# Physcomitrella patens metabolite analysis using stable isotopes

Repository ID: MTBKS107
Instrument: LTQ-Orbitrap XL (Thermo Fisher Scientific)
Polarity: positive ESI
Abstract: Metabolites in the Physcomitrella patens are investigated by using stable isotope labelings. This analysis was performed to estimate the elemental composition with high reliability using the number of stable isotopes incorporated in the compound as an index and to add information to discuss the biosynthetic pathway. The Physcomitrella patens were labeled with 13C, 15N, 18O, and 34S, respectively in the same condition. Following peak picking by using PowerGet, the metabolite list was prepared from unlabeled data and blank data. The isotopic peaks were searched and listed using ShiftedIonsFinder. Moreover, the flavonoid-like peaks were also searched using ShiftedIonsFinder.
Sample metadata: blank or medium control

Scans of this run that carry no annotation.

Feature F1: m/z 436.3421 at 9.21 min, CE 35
mz,intensity
390.9179,999

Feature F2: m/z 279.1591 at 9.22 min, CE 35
mz,intensity
204.8625,999
237.7910,595
149.0458,344
260.9955,246
201.1348,209
167.0047,123
235.2397,57
255.7231,50

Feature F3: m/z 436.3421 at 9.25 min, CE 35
mz,intensity
391.0054,999

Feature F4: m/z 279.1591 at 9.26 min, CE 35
mz,intensity
205.0443,999
238.0696,405
149.0816,343
167.0854,177
261.0010,111
201.1174,103
221.1321,68
251.2100,61

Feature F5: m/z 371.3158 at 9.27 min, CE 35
mz,intensity
259.0522,999
147.0249,519
240.8266,357
355.1552,356
129.0162,313
111.1189,85
330.1702,62
326.2396,61
353.1058,56
325.0161,46

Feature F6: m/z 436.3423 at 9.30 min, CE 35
mz,intensity
390.9330,999

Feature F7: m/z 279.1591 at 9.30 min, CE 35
mz,intensity
204.9032,999
237.8355,539
149.1164,292
260.9900,217
201.1712,177
167.0756,99
221.1671,41

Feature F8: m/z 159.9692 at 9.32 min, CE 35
mz,intensity
141.9565,999
115.9512,822

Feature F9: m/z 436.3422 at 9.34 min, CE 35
mz,intensity
391.0278,999
390.2610,82

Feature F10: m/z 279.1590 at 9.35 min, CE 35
mz,intensity
204.8882,999
237.9128,445
149.1262,330
260.9325,114
201.1825,112
167.0198,82

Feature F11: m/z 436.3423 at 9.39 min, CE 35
mz,intensity
391.1258,999
390.3737,116

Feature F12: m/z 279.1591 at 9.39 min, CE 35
mz,intensity
204.8857,999
237.8635,432
149.1302,320
260.9351,178
201.2105,152
167.0494,78
261.9388,55

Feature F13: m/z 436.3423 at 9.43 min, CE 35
mz,intensity
391.1316,999
390.3831,178

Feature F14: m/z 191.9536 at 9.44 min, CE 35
mz,intensity
176.9580,999
145.9428,71
151.0894,54

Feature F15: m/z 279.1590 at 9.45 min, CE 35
mz,intensity
204.9419,999
237.9672,396
149.1202,195
260.9225,178
200.9761,167
167.0145,127

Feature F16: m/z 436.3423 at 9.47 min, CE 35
mz,intensity
390.9928,999

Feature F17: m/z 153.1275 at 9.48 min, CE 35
mz,intensity
135.1714,999
109.0708,494
95.0787,307
93.1125,96
107.1261,93
112.0047,80
125.1115,71
97.1036,52

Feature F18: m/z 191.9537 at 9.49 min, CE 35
mz,intensity
176.9040,999
151.0207,80
146.0350,63

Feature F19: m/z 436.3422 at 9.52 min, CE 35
mz,intensity
391.0334,999
390.4104,123

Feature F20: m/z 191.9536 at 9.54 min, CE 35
mz,intensity
177.0255,999
150.9871,51
145.9601,49

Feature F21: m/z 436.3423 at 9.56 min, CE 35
mz,intensity
390.9914,999
390.1690,68

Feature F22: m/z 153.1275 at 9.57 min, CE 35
mz,intensity
135.0664,999
109.1190,534
95.0389,340
125.1050,92
112.0248,84
93.1033,82
111.1134,75
97.0987,72

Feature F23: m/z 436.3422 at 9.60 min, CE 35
mz,intensity
390.9998,999

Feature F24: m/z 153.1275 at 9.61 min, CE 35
mz,intensity
109.0703,999
95.0642,643
107.1484,247
124.9932,209
111.0811,161
112.0916,160
96.9535,98
57.0800,49
125.9994,40

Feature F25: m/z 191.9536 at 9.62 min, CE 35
mz,intensity
176.9466,999
145.9769,80
151.0285,59

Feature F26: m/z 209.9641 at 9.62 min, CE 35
mz,intensity
191.8825,999
194.1413,445
168.9888,75
192.8781,64
168.0702,51

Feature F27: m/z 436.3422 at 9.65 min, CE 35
mz,intensity
391.1707,999
390.4594,229

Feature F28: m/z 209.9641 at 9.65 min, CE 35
mz,intensity
191.8205,999
194.0940,279
192.9465,96
168.1268,59
168.9633,58
163.9285,42

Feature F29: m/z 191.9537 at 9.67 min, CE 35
mz,intensity
176.9790,999
146.0320,60
151.0958,59

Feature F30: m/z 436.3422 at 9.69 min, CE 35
mz,intensity
391.0898,999
390.4252,112
